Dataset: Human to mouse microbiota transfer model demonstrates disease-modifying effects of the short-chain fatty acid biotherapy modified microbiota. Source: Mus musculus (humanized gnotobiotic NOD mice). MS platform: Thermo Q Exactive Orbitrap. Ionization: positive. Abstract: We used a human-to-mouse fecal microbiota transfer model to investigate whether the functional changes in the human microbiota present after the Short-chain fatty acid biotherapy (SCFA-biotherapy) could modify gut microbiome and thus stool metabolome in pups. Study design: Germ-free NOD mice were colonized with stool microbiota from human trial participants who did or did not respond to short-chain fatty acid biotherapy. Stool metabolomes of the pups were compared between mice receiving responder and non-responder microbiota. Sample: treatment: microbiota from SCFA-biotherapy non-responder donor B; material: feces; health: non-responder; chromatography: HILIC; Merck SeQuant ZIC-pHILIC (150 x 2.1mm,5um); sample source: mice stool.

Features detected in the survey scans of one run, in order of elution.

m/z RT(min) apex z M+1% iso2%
251.1503 19.05 3.1e6 - - -
260.1432 19.12 9.9e5 - - -
279.1559 19.13 2.4e6 - - -
212.1763 19.15 9.9e5 - - -
362.1680 19.15 9.8e5 - - -
228.1707 19.17 4.1e6 - - -
251.1760 19.17 2.1e6 - - -
183.1135 19.17 1.1e6 - - -
318.1818 19.18 1.0e6 1 31 -
234.0777 19.20 2.7e6 - - -
296.1347 19.20 1.2e6 - - -
231.1820 19.23 1.7e6 - - -
334.1770 19.23 1.3e6 - - -
243.1457 19.26 1.1e6 - - -
157.1340 19.28 1.8e6 - - -
346.1765 19.29 2.2e6 - - -
206.1526 19.31 4.6e6 2 25 -
234.1340 19.31 9.8e5 - - -
128.9538 19.38 9.8e5 - - -
253.1751 19.43 9.8e5 - - -
296.1974 19.45 1.9e6 - - -
161.1289 19.48 3.5e6 - - -
270.6431 19.48 1.3e6 - - -
209.1291 19.53 3.3e6 1 12 -
359.1942 19.61 1.2e6 - - -
398.2038 19.65 1.6e6 - - -
409.1973 19.67 1.7e6 - - -
217.1553 19.67 9.8e5 - - -
280.1398 19.70 2.0e6 - - -
345.1818 19.70 1.5e6 - - -
387.2495 19.72 1.2e6 - - -
351.2509 19.76 1.2e6 - - -
234.1091 19.79 2.0e6 - - -
423.2283 19.79 1.1e6 - - -
374.2374 19.84 1.4e6 - - -
196.1170 19.86 1.6e6 - - -
223.1575 19.86 9.9e5 - - -
148.0972 19.89 4.5e6 1 8 -
260.1974 19.89 2.8e6 1 17 -
341.2631 19.90 4.7e6 - - -
222.6564 19.90 3.8e6 - - -
136.0972 19.90 3.4e6 - - -
274.1402 19.90 3.2e6 - - -
267.1709 19.90 3.0e6 - - -
131.1182 19.90 2.6e6 - - -
288.1713 19.90 1.3e6 1 25 -
327.1681 19.90 1.2e6 1 28 -
254.1869 19.90 1.1e6 - - -
276.7285 19.90 1.1e6 - - -
151.6260 19.93 4.8e6 2 17 -
255.1460 19.93 1.6e6 1 17 -
428.2148 19.93 1.4e6 - - -
271.1659 19.95 1.5e6 - - -
377.1973 19.95 1.2e6 - - -
145.1203 19.97 3.3e6 - - -
147.1132 19.97 2.1e6 - - -
393.2256 19.97 1.1e6 - - -
401.2405 19.97 1.0e6 - - -
295.1503 19.97 1.0e6 - - -
290.1506 20.00 1.2e6 - - -
207.1135 20.00 1.2e6 - - -
260.6571 20.00 1.0e6 - - -
284.1977 20.01 1.9e6 - - -
326.2079 20.03 1.8e6 - - -
253.1749 20.03 1.5e6 - - -
350.1715 20.03 1.2e6 - - -
231.1709 20.06 1.4e6 - - -
309.2031 20.06 1.1e6 - - -
225.1238 20.08 1.1e6 - - -
270.1815 20.09 2.4e6 2 28 -
167.1184 20.09 1.8e6 - - -
370.2335 20.09 1.2e6 1 26 -
435.2607 20.09 1.2e6 - - -
353.1555 20.11 3.4e6 - - -
206.1394 20.11 2.8e6 1 13 -
405.2503 20.11 1.3e6 1 36 -
302.6569 20.11 1.3e6 - - -
407.2297 20.11 1.2e6 - - -
267.1346 20.11 1.0e6 - - -
382.2470 20.12 1.1e6 - - -
537.2460 20.14 1.2e6 - - -
361.1975 20.15 4.9e6 1 23 -
274.2132 20.15 3.0e6 1 15 -
381.2500 20.15 1.7e6 - - -
138.1118 20.15 1.0e6 - - -
308.1983 20.15 9.9e5 - - -
273.1449 20.17 2.8e6 - - -
348.1925 20.17 2.0e6 - - -
450.2459 20.17 1.1e6 - - -
137.1077 20.19 1.5e6 - - -
387.1885 20.19 1.0e6 - - -
291.1557 20.20 3.7e6 - - -
303.1670 20.20 1.0e6 - - -
285.1602 20.22 1.6e6 1 20 -
311.1723 20.23 3.8e6 - - -
393.2164 20.23 2.1e6 1 18 -
215.6557 20.23 1.4e6 - - -
329.2011 20.23 1.4e6 - - -
449.2402 20.25 4.6e6 - - -
197.1292 20.25 3.3e6 - - -
393.1696 20.25 2.1e6 - - -
338.2081 20.25 1.4e6 - - -
374.2040 20.25 1.4e6 - - -
218.1505 20.25 9.9e5 - - -
254.6482 20.26 1.1e6 - - -
283.1852 20.26 1.0e6 - - -
373.1750 20.28 1.4e6 1 25 -
309.1363 20.28 1.1e6 - - -
293.1714 20.29 2.4e6 - - -
264.1713 20.29 1.8e6 - - -
286.1767 20.29 1.1e6 - - -
336.1922 20.31 1.8e6 1 25 -
228.1342 20.33 3.2e6 1 15 -
256.1659 20.33 1.9e6 - - -
309.1289 20.33 1.1e6 - - -
292.1515 20.34 4.7e6 2 31 -
398.1924 20.34 2.9e6 1 25 -
425.2142 20.36 1.4e6 - - -
155.1183 20.36 1.2e6 - - -
419.2298 20.37 1.0e6 - - -
263.1610 20.37 1.0e6 - - -
355.2346 20.39 2.5e6 1 15 -
391.2350 20.40 3.5e6 1 21 -
445.2419 20.40 2.0e6 - - -
341.1712 20.40 1.2e6 - - -
312.1916 20.42 4.1e6 1 18 -
343.1867 20.42 2.0e6 1 28 -
322.1764 20.42 1.4e6 - - -
326.1714 20.43 1.2e6 1 31 -
149.1077 20.43 1.2e6 - - -
224.1764 20.43 1.1e6 - - -
316.1998 20.45 1.5e6 - - -
340.1879 20.48 1.8e6 1 20 -
163.1082 20.50 2.9e6 - - -
276.1712 20.50 1.3e6 - - -
384.2123 20.51 2.1e6 - - -
296.1611 20.53 2.0e6 - - -
421.2450 20.53 1.9e6 1 23 -
242.1506 20.53 1.2e6 - - -
322.6797 20.54 1.0e6 - - -
179.1184 20.56 1.3e6 - - -
383.2286 20.58 4.9e6 - - -
357.2501 20.58 3.3e6 1 27 -
217.1553 20.58 3.0e6 - - -
451.2560 20.58 2.2e6 1 32 -
179.1290 20.59 2.2e6 2 22 -
437.2037 20.59 2.1e6 1 21 -
104.0990 20.59 1.3e6 - - -
272.1728 20.59 1.1e6 - - -
305.1500 20.59 1.0e6 - - -
327.1917 20.61 2.6e6 - - -
402.2356 20.61 1.0e6 - - -
359.1633 20.62 1.0e6 - - -
379.2342 20.62 9.8e5 - - -
316.1866 20.64 2.0e6 1 20 -
377.2189 20.65 5.1e6 1 22 -
332.1692 20.65 1.1e6 - - -
302.1715 20.67 4.8e6 - - -
153.1026 20.67 2.5e6 - - -
274.1400 20.67 2.4e6 - - -
407.2293 20.67 2.3e6 1 32 -
104.1198 20.67 1.8e6 - - -
104.0935 20.67 1.3e6 - - -
251.1395 20.69 1.4e6 - - -
104.1000 20.69 1.2e6 - - -
237.1526 20.69 1.1e6 - - -
412.2081 20.70 1.2e6 - - -
345.1654 20.72 1.4e6 - - -
369.2141 20.72 1.1e6 - - -
409.2450 20.75 1.0e6 - - -
372.2133 20.76 5.1e6 1 10 -
331.1658 20.76 3.8e6 - - -
281.1501 20.76 1.4e6 - - -
243.1707 20.78 1.2e6 - - -
130.0866 20.80 2.2e6 - - -
354.2026 20.81 4.7e6 1 19 -
411.2359 20.81 1.8e6 1 20 -
265.1765 20.84 2.6e6 - - -
316.1617 20.84 2.0e6 - - -
117.1025 20.86 2.1e6 - - -
479.2727 20.86 1.1e6 - - -
292.1662 20.88 5.1e6 1 21 -
147.1132 20.88 2.9e6 - - -
413.2517 20.88 2.4e6 - - -
370.1976 20.88 2.4e6 - - -
287.6696 20.88 2.1e6 2 28 -
431.2613 20.88 2.0e6 1 19 -
371.1818 20.88 1.6e6 - - -
355.2343 20.88 1.5e6 - - -
183.1134 20.89 4.2e6 1 14 -
352.1872 20.89 1.9e6 1 20 -
250.1556 20.89 1.8e6 - - -
156.1500 20.89 1.3e6 - - -
100.0759 20.89 1.2e6 - - -
280.1661 20.91 3.3e6 - - -
270.1933 20.91 3.0e6 - - -
283.1658 20.91 2.8e6 - - -
458.2238 20.91 1.9e6 - - -
270.1445 20.91 1.9e6 - - -
272.1973 20.91 1.7e6 - - -
